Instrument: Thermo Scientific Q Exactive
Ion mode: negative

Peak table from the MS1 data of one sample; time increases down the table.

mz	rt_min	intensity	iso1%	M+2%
728.672	6.78	6.6e4	-	-
903.762	6.78	5.4e4	-	-
919.009	6.78	4.7e4	-	-
358.480	6.78	4.6e4	-	-
642.330	6.80	1.6e5	-	-
130.059	6.80	4.5e4	-	-
699.327	6.80	4.2e4	-	-
659.332	6.82	1.6e5	-	-
819.673	6.82	7.8e4	-	-
818.342	6.82	7.7e4	-	-
622.665	6.82	5.9e4	-	-
205.039	6.82	4.2e4	-	-
111.020	6.82	4.0e4	-	-
463.488	6.82	4.0e4	-	-
463.655	6.85	1.6e5	-	-
296.617	6.85	1.4e5	-	-
945.011	6.87	1.7e5	-	-
692.005	6.87	1.4e5	-	-
704.499	6.87	5.7e4	-	-
241.031	6.90	1.6e5	-	-
243.028	6.90	5.8e4	-	-
765.339	6.92	1.2e5	-	-
252.055	6.92	9.2e4	-	-
149.024	6.92	9.0e4	-	-
643.661	6.92	8.7e4	-	-
408.655	6.94	1.2e5	-	-
495.662	6.94	8.3e4	-	-
978.681	6.94	7.7e4	-	-
356.483	6.94	7.5e4	-	-
430.317	6.94	7.4e4	-	-
178.051	6.97	3.7e5	-	-
496.328	6.97	1.9e5	-	-
192.067	6.97	1.8e5	-	-
410.652	6.97	1.6e5	-	-
141.029	6.97	1.3e5	-	-
70.965	6.97	1.3e5	-	-
178.950	6.97	1.2e5	-	-
143.027	6.97	1.2e5	-	-
196.064	6.97	9.8e4	-	-
72.963	6.97	9.8e4	-	-
87.999	6.97	9.7e4	-	-
196.973	6.97	9.6e4	-	-
194.065	6.97	8.3e4	-	-
500.279	6.97	7.1e4	-	-
89.997	6.97	7.0e4	-	-
332.479	6.99	4.4e5	-	-
836.009	6.99	3.8e5	-	-
516.658	6.99	3.5e5	103	-
783.007	6.99	3.4e5	49	84
275.481	6.99	3.0e5	-	-
172.098	6.99	3.0e5	-	-
426.323	6.99	2.9e5	-	-
444.656	6.99	2.9e5	-	-
838.672	6.99	2.9e5	108	-
428.320	6.99	2.7e5	-	-
692.671	6.99	2.4e5	-	-
443.990	6.99	2.4e5	-	-
622.000	6.99	2.4e5	-	-
326.487	6.99	2.4e5	-	-
277.478	6.99	2.4e5	-	-
300.984	6.99	2.3e5	-	-
481.323	6.99	2.2e5	-	-
458.996	6.99	2.2e5	-	-
304.978	6.99	2.2e5	-	-
677.001	6.99	2.1e5	36	80
641.664	6.99	2.1e5	-	-
274.483	6.99	2.0e5	-	-
640.333	6.99	2.0e5	-	-
462.324	6.99	2.0e5	-	-
569.995	6.99	1.8e5	-	-
464.321	6.99	1.8e5	-	-
640.999	6.99	1.8e5	-	-
447.319	6.99	1.8e5	-	-
406.991	6.99	1.8e5	-	-
659.998	6.99	1.7e5	-	-
587.995	6.99	1.7e5	-	-
482.654	6.99	1.6e5	-	-
873.341	6.99	1.5e5	-	-
730.669	6.99	1.5e5	-	-
658.001	6.99	1.5e5	-	-
836.508	6.99	1.4e5	-	-
599.492	6.99	1.4e5	-	-
386.480	6.99	1.4e5	-	-
587.330	6.99	1.4e5	-	-
764.007	6.99	1.3e5	-	-
606.994	6.99	1.3e5	-	-
834.677	6.99	1.3e5	126	-
840.670	6.99	1.2e5	116	-
786.335	6.99	1.2e5	-	-
588.661	6.99	1.2e5	-	-
927.676	6.99	1.2e5	-	-
391.653	6.99	1.2e5	-	-
800.008	6.99	1.2e5	-	-
871.343	6.99	1.1e5	-	-
604.331	6.99	1.1e5	-	-
874.673	6.99	1.1e5	-	-
980.012	6.99	1.0e5	-	-
176.952	6.99	1.0e5	-	-
945.343	6.99	9.8e4	-	-
661.994	6.99	9.8e4	-	-
586.664	6.99	9.7e4	-	-
925.677	6.99	9.5e4	-	-
572.990	6.99	9.0e4	-	-
447.984	6.99	8.9e4	-	-
608.325	6.99	8.5e4	-	-
328.983	6.99	8.0e4	-	-
804.668	6.99	7.9e4	-	-
365.247	6.99	7.5e4	-	-
944.511	6.99	7.5e4	-	-
624.662	6.99	7.3e4	-	-
756.505	6.99	6.5e4	-	-
693.336	7.01	4.3e5	-	-
110.917	7.01	4.1e5	-	-
385.482	7.01	4.0e5	-	-
551.994	7.01	3.9e5	-	-
836.675	7.01	3.9e5	88	-
352.989	7.01	3.9e5	-	-
438.485	7.01	3.9e5	40	20
426.988	7.01	3.8e5	-	-
146.967	7.01	3.6e5	-	-
552.659	7.01	3.5e5	-	-
492.487	7.01	3.4e5	43	-
623.997	7.01	3.4e5	64	52
427.654	7.01	3.4e5	-	-
551.328	7.01	3.4e5	-	-
434.491	7.01	3.3e5	-	-
276.480	7.01	3.3e5	-	-
496.994	7.01	3.2e5	-	-
513.995	7.01	3.2e5	-	-
466.984	7.01	3.2e5	16	30
783.672	7.01	3.1e5	-	-
553.325	7.01	2.9e5	-	-
487.494	7.01	2.9e5	-	-
428.985	7.01	2.9e5	-	-
445.988	7.01	2.8e5	-	-
514.994	7.01	2.8e5	-	-
446.653	7.01	2.7e5	-	-
767.335	7.01	2.6e5	-	-
595.498	7.01	2.6e5	-	-
697.330	7.01	2.5e5	-	-
380.489	7.01	2.5e5	-	-
519.987	7.01	2.4e5	-	-
784.338	7.01	2.3e5	-	-
409.321	7.01	2.3e5	-	-
944.012	7.01	2.3e5	-	-
872.009	7.01	2.2e5	-	-
405.992	7.01	2.2e5	-	-
872.676	7.01	2.1e5	-	-
553.991	7.01	2.1e5	-	-
550.662	7.01	2.0e5	-	-
787.000	7.01	1.9e5	-	-
542.494	7.01	1.9e5	-	-
518.655	7.01	1.9e5	130	-
413.980	7.01	1.9e5	-	-
359.979	7.01	1.9e5	-	-
481.989	7.01	1.9e5	-	-
802.671	7.01	1.9e5	-	-
501.653	7.01	1.9e5	-	-
479.992	7.01	1.8e5	-	-
697.996	7.01	1.8e5	-	-
801.340	7.01	1.8e5	-	-
766.003	7.01	1.8e5	-	-
544.491	7.01	1.8e5	-	-
570.993	7.01	1.8e5	-	-
307.974	7.01	1.8e5	-	-
676.334	7.01	1.7e5	-	-
459.994	7.01	1.7e5	-	-
730.004	7.01	1.7e5	-	-
732.000	7.01	1.7e5	-	-
658.666	7.01	1.7e5	-	-
766.669	7.01	1.7e5	-	-
802.006	7.01	1.6e5	-	-
781.675	7.01	1.6e5	-	-
514.661	7.01	1.6e5	-	-
677.666	7.01	1.6e5	-	-
594.499	7.01	1.6e5	-	-
541.496	7.01	1.5e5	-	-
800.675	7.01	1.5e5	-	-
429.651	7.01	1.5e5	-	-
803.336	7.01	1.5e5	-	-
946.009	7.01	1.5e5	63	-
782.341	7.01	1.5e5	-	-
425.657	7.01	1.4e5	-	-
545.490	7.01	1.4e5	58	-
589.326	7.01	1.4e5	-	-
479.326	7.01	1.4e5	-	-
461.658	7.01	1.4e5	-	-
549.997	7.01	1.4e5	-	-
411.318	7.01	1.4e5	-	-
731.334	7.01	1.4e5	-	-
942.016	7.01	1.3e5	92	-
567.998	7.01	1.3e5	-	-
360.977	7.01	1.3e5	-	-
606.329	7.01	1.3e5	-	-
837.507	7.01	1.3e5	-	-
639.667	7.01	1.2e5	-	-
875.339	7.01	1.2e5	-	-
433.492	7.01	1.2e5	-	-
781.009	7.01	1.2e5	66	-
764.673	7.01	1.2e5	-	-
925.012	7.01	1.2e5	-	-
554.657	7.01	1.2e5	-	-
838.505	7.01	1.2e5	75	-
329.982	7.01	1.2e5	-	-
678.332	7.01	1.1e5	-	-
946.674	7.01	1.1e5	-	-
979.347	7.01	1.1e5	-	-
571.992	7.01	1.1e5	-	-
926.344	7.01	1.0e5	-	-
605.663	7.01	1.0e5	-	-
657.335	7.01	1.0e5	-	-
141.973	7.01	1.0e5	-	-
943.345	7.01	9.6e4	-	-
675.003	7.01	9.6e4	65	-
278.477	7.01	9.1e4	-	-
201.967	7.01	9.1e4	-	-
758.501	7.01	9.0e4	-	-
876.005	7.01	9.0e4	-	-
918.509	7.01	8.9e4	88	-
870.679	7.01	8.7e4	-	-
129.940	7.01	8.7e4	-	-
194.976	7.01	8.6e4	-	-
928.341	7.01	8.2e4	-	-
231.953	7.01	8.0e4	-	-
981.344	7.01	8.0e4	-	-
589.992	7.01	7.9e4	-	-
273.484	7.01	7.8e4	-	-
623.331	7.01	7.6e4	-	-
978.015	7.01	7.5e4	-	-
392.984	7.01	7.5e4	-	-
180.947	7.01	6.9e4	-	-
835.509	7.01	6.9e4	-	-
747.669	7.01	6.8e4	-	-
732.666	7.01	6.7e4	-	-
254.971	7.01	6.6e4	-	-
357.482	7.01	6.3e4	-	-
121.033	7.04	4.0e5	-	-
116.035	7.04	3.9e5	-	-
102.020	7.04	3.4e5	-	-
193.070	7.04	3.0e5	-	-
596.496	7.04	2.6e5	-	-
597.495	7.04	2.6e5	-	-
622.998	7.04	2.5e5	-	-
543.493	7.04	2.5e5	-	-
203.042	7.04	2.2e5	-	-
598.493	7.04	2.1e5	-	-
333.477	7.04	1.6e5	-	-
568.996	7.04	1.6e5	-	-
874.007	7.04	1.4e5	-	-
138.067	7.04	1.3e5	-	-
105.030	7.04	1.2e5	-	-
105.019	7.04	1.2e5	-	-
661.328	7.04	1.1e5	-	-
122.045	7.04	1.1e5	-	-
443.325	7.04	1.1e5	-	-
944.678	7.04	1.1e5	-	-
147.049	7.04	1.0e5	-	-
486.495	7.04	9.9e4	-	-
213.045	7.04	9.0e4	-	-
174.104	7.04	8.9e4	-	-
842.001	7.04	8.3e4	-	-
291.210	7.04	8.1e4	-	-
729.004	7.04	7.6e4	157	-
104.026	7.04	6.9e4	-	-
593.500	7.04	6.7e4	-	-
205.039	7.04	6.5e4	-	-
139.043	7.04	6.2e4	-	-
820.339	7.04	6.1e4	-	-
173.082	7.06	4.2e5	-	-
329.093	7.06	4.1e5	-	-
144.066	7.06	3.5e5	-	-
159.066	7.06	3.1e5	-	-
112.999	7.06	2.0e5	-	-
621.001	7.06	1.4e5	-	-
127.015	7.06	1.3e5	-	-
120.049	7.06	1.2e5	-	-
600.490	7.06	8.3e4	-	-
152.047	7.06	6.9e4	-	-
264.018	7.06	6.0e4	-	-
88.004	7.08	3.7e5	-	-
165.078	7.08	2.5e5	-	-
130.051	7.08	1.4e5	-	-
126.031	7.08	1.0e5	-	-
163.040	7.08	7.9e4	-	-
185.082	7.08	7.8e4	-	-
182.002	7.08	5.8e4	-	-
202.929	7.08	5.5e4	-	-
157.050	7.08	5.3e4	-	-
96.922	7.11	4.4e5	-	-
198.954	7.11	3.8e5	-	-
87.009	7.11	3.4e5	-	-
146.867	7.11	2.1e5	-	-
144.870	7.11	2.1e5	-	-
200.931	7.11	1.3e5	-	-
137.024	7.11	1.2e5	-	-
201.113	7.11	1.1e5	-	-
137.083	7.11	9.2e4	-	-
110.899	7.11	9.2e4	-	-
198.934	7.11	9.2e4	-	-
197.958	7.11	7.9e4	-	-
126.056	7.11	7.3e4	-	-
186.113	7.11	6.2e4	-	-
170.082	7.11	4.9e4	-	-
179.038	7.13	2.7e5	-	-
128.892	7.13	2.4e5	-	-
171.103	7.13	2.3e5	-	-
464.301	7.13	2.0e5	-	-
164.072	7.13	1.8e5	-	-
98.025	7.13	1.7e5	-	-
252.941	7.13	1.2e5	-	-
220.971	7.13	9.8e4	-	-
248.973	7.13	8.8e4	-	-
112.040	7.13	8.6e4	-	-
128.072	7.13	8.3e4	-	-
335.125	7.13	7.9e4	-	-
192.958	7.13	7.8e4	-	-
115.041	7.13	7.6e4	-	-
232.925	7.13	6.7e4	-	-
141.092	7.13	6.1e4	-	-
76.031	7.13	5.6e4	-	-
100.004	7.13	5.6e4	-	-
254.938	7.13	5.5e4	-	-
297.243	7.13	5.4e4	-	-
159.102	7.13	5.1e4	-	-
157.070	7.13	4.9e4	-	-
91.050	7.13	3.9e4	-	-
116.972	7.16	4.5e5	-	-
330.919	7.16	4.3e5	20	42
169.070	7.16	4.2e5	-	-
258.921	7.16	3.3e5	-	-
130.889	7.16	2.7e5	-	-
128.999	7.16	1.9e5	-	-
218.093	7.16	1.8e5	-	-
158.061	7.16	1.7e5	-	-
85.029	7.16	1.7e5	-	-
118.969	7.16	1.7e5	-	-
276.932	7.16	1.3e5	-	-
329.923	7.16	1.2e5	-	-
130.996	7.16	1.1e5	-	-
136.040	7.16	9.6e4	-	-
132.886	7.16	9.6e4	-	-
323.011	7.16	9.2e4	-	-
128.045	7.16	8.5e4	-	-
122.024	7.16	8.2e4	-	-
257.925	7.16	7.7e4	-	-
278.975	7.16	7.3e4	-	-
300.968	7.16	7.2e4	-	-
265.119	7.16	6.5e4	-	-
167.997	7.16	6.2e4	-	-
118.051	7.16	5.7e4	-	-
149.055	7.16	5.5e4	-	-
99.045	7.16	5.2e4	-	-
259.920	7.16	5.1e4	-	-
222.968	7.16	4.9e4	-	-
80.965	7.16	4.7e4	-	-
120.057	7.16	4.6e4	-	-
365.011	7.16	4.6e4	-	-
107.050	7.16	4.5e4	-	-
208.061	7.16	4.5e4	-	-
128.901	7.16	4.5e4	-	-
102.056	7.16	4.1e4	-	-
96.009	7.16	4.0e4	-	-
120.987	7.16	3.9e4	-	-
164.839	7.18	4.4e5	-	-
210.931	7.18	3.5e5	-	-
106.041	7.18	3.1e5	-	-
135.045	7.18	3.1e5	-	-
173.004	7.18	2.9e5	-	-
130.957	7.18	2.7e5	-	-
236.045	7.18	2.7e5	-	-
144.045	7.18	2.6e5	-	-
146.025	7.18	2.4e5	-	-
98.967	7.18	2.3e5	-	-
287.034	7.18	2.2e5	-	-
148.040	7.18	2.2e5	-	-
276.978	7.18	1.9e5	-	-
152.884	7.18	1.9e5	-	-
205.050	7.18	1.9e5	-	-
220.031	7.18	1.8e5	-	-
166.835	7.18	1.6e5	-	-
159.905	7.18	1.5e5	-	-
312.908	7.18	1.4e5	26	51
164.838	7.18	1.4e5	-	-
131.071	7.18	1.3e5	-	-
166.836	7.18	1.3e5	-	-
108.045	7.18	1.3e5	-	-
223.029	7.18	1.3e5	-	-
225.026	7.18	1.2e5	-	-
169.087	7.18	1.2e5	-	-
151.040	7.18	1.2e5	-	-
187.039	7.18	1.1e5	-	-
132.900	7.18	1.1e5	-	-
210.842	7.18	1.1e5	-	-
175.001	7.18	1.0e5	-	-
329.081	7.18	9.2e4	-	-
132.954	7.18	9.0e4	-	-
188.023	7.18	8.3e4	-	-
137.892	7.18	8.2e4	-	-
145.041	7.18	7.7e4	-	-
137.987	7.18	6.8e4	-	-
